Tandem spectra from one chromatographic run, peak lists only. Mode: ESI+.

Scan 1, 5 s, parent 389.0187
mz,intensity
88.0222,34
97.0626,3
116.0532,96
149.1469,4
150.0668,4
172.1155,100
313.3140,5

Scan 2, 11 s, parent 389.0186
mz,intensity
88.0221,43
116.0532,100
172.1154,100
220.7518,4

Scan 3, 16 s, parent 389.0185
mz,intensity
88.0221,25
116.0531,80
172.1154,100

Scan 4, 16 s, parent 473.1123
mz,intensity
76.8745,5
116.0531,80
119.8344,5
124.1165,5
161.1645,4
172.1154,100
271.2615,4
307.6831,6
332.7238,6

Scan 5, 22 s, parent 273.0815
mz,intensity
80.9456,12
116.9664,44
137.0389,8
142.9819,23
154.9816,8
156.9975,95
171.0130,21
197.0288,100
215.0392,90
273.0814,28

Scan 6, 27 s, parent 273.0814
mz,intensity
80.9456,10
116.9666,39
137.0390,9
142.9819,24
154.9818,12
156.9976,99
171.0131,25
197.0289,97
215.0395,100
273.0814,36

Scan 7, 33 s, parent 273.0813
mz,intensity
80.9457,10
116.9665,41
137.0389,9
142.9818,22
154.9816,8
156.9976,98
171.0131,18
197.0288,100
215.0392,88
273.0813,31

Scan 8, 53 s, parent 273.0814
mz,intensity
80.9459,7
116.9664,39
137.0394,11
142.9819,19
154.9825,7
156.9975,94
171.0131,24
197.0288,94
215.0393,100
273.0817,28

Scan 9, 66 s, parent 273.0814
mz,intensity
80.9457,9
116.9664,39
137.0389,7
142.9819,26
156.9975,98
171.0131,27
179.0184,7
197.0288,89
215.0393,100
273.0813,35

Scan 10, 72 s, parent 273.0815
mz,intensity
80.9458,12
116.9667,38
137.0389,10
142.9818,25
154.9822,9
156.9976,98
171.0132,23
197.0289,90
215.0396,100
273.0813,29

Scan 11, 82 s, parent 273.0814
mz,intensity
80.9456,9
116.9667,34
137.0390,11
142.9820,18
154.9815,9
156.9975,100
171.0129,23
197.0290,84
215.0395,94
273.0814,32

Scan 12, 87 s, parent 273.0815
mz,intensity
80.9458,9
116.9666,43
137.0391,11
142.9820,26
154.9819,10
156.9976,94
171.0132,20
197.0289,100
215.0394,98
273.0816,31

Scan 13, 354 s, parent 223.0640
mz,intensity
112.9671,35
140.9618,50
141.0303,30
149.0233,100
158.9723,48
159.0407,50
173.1190,31
176.9811,17
177.0547,19
223.0634,78

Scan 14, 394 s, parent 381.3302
mz,intensity
88.0762,2
129.0480,12
145.0427,17
340.3572,76
363.3186,7
365.2974,3
381.3295,100

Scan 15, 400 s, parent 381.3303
mz,intensity
88.0762,4
129.0480,10
145.0429,12
340.3575,100
363.3196,5
381.3297,81

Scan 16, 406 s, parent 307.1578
mz,intensity
213.0067,24
214.9856,42
225.0426,18
229.0014,100
232.9966,17
239.0588,27
247.0119,24
255.0524,22
257.0326,28
307.1570,52

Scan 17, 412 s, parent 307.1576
mz,intensity
197.0116,17
213.0067,29
214.9860,42
229.0014,100
232.9961,16
239.0586,22
247.0115,23
255.0535,23
257.0328,29
307.1577,51

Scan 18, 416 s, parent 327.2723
mz,intensity
77.0060,35
81.0710,3
83.0866,3
95.0164,100
95.0864,4
97.1022,4
118.0322,13
309.2644,4
327.2738,41

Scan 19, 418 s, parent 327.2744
mz,intensity
77.0060,30
81.0705,4
83.0861,3
95.0164,100
95.0862,4
97.1016,4
109.1014,3
118.0323,11
309.2586,5
327.2750,20

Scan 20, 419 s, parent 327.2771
mz,intensity
77.0060,29
81.0705,4
95.0164,100
95.0861,4
97.1016,4
118.0322,10
309.2610,3

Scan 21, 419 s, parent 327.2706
mz,intensity
77.0060,32
81.0704,4
83.0860,4
95.0164,100
95.0858,4
97.1015,4
113.0269,4
118.0322,12
309.2611,4
327.2741,16

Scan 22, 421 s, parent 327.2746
mz,intensity
77.0060,32
95.0164,100
95.0860,4
97.1018,4
118.0323,12
309.2600,4
327.2705,33

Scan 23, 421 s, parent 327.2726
mz,intensity
77.0060,31
81.0705,3
95.0164,100
95.0861,4
97.1016,3
118.0321,12
309.2594,4
327.2745,36

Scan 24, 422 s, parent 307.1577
mz,intensity
197.0115,17
213.0067,31
214.9860,40
229.0015,100
239.0585,19
241.0382,17
247.0118,23
255.0533,24
257.0326,33
307.1576,56

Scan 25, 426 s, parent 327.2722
mz,intensity
77.0061,29
81.0705,5
95.0165,100
95.0864,4
97.1016,4
113.0270,5
117.0371,4
118.0323,13
309.2615,5
327.2740,34

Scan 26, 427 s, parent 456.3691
mz,intensity
153.0034,22
155.0191,22
171.0140,100
179.0554,11
181.0712,4
194.0301,4
197.0661,50
220.0816,4
391.3064,5
433.3534,28

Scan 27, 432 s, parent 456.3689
mz,intensity
153.0034,22
155.0190,19
171.0139,100
179.0552,13
194.0298,5
197.0660,49
220.0818,4
391.3063,4
433.3526,28

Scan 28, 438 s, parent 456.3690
mz,intensity
137.0085,3
153.0035,21
155.0190,21
171.0140,100
179.0553,9
194.0303,5
197.0661,46
391.3050,5
433.3531,28

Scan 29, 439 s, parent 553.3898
mz,intensity
86.9088,4
313.1809,100
315.1464,4
332.1653,4
399.4717,4
537.9353,5
553.3872,65

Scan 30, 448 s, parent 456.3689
mz,intensity
137.0083,4
153.0034,19
155.0190,19
171.0140,100
179.0554,10
194.0303,5
197.0661,48
391.3067,4
433.3527,28

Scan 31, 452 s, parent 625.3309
mz,intensity
110.9614,2
201.8959,2
307.3669,3
350.2900,2
357.1892,2
374.0948,3
391.2047,4
433.2193,15
625.3279,100

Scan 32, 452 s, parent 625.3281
mz,intensity
171.0016,2
211.0946,3
252.9350,2
391.2095,6
433.2183,12
526.2024,3
569.2714,4
569.3813,3
607.3260,3
625.3324,100

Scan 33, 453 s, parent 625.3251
mz,intensity
307.3389,2
391.2097,4
433.2198,12
607.3161,4
625.3273,100

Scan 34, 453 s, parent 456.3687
mz,intensity
137.0085,4
153.0033,20
155.0190,19
171.0139,100
179.0555,11
194.0300,4
197.0660,44
391.3062,3
433.3528,26

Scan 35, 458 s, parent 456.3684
mz,intensity
137.0084,4
153.0034,22
155.0191,20
171.0140,100
179.0554,11
194.0300,5
197.0660,47
220.0817,3
391.3057,4
433.3530,27

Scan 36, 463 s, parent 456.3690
mz,intensity
137.0083,4
153.0035,21
155.0190,19
171.0139,100
179.0555,10
194.0300,5
197.0660,46
220.0813,3
391.3062,5
433.3525,29

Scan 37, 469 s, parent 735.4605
mz,intensity
152.0423,6
169.1878,5
380.3169,10
584.3749,6
735.4606,100

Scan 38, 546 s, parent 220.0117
mz,intensity
102.9692,34
104.9849,68
132.9795,100
134.9951,67
150.9900,41
153.0056,58
163.0012,81
176.0218,15
178.9849,72
196.9955,30

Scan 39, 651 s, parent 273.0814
mz,intensity
80.9456,10
116.9665,44
137.0394,15
142.9820,18
156.9976,82
171.0137,24
197.0288,91
215.0394,100
228.1787,8
273.0814,28

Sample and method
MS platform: Q-Exactive
Run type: blank
Data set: Non-targted MS/MS Natural Product Screening of Pseudomonas strains
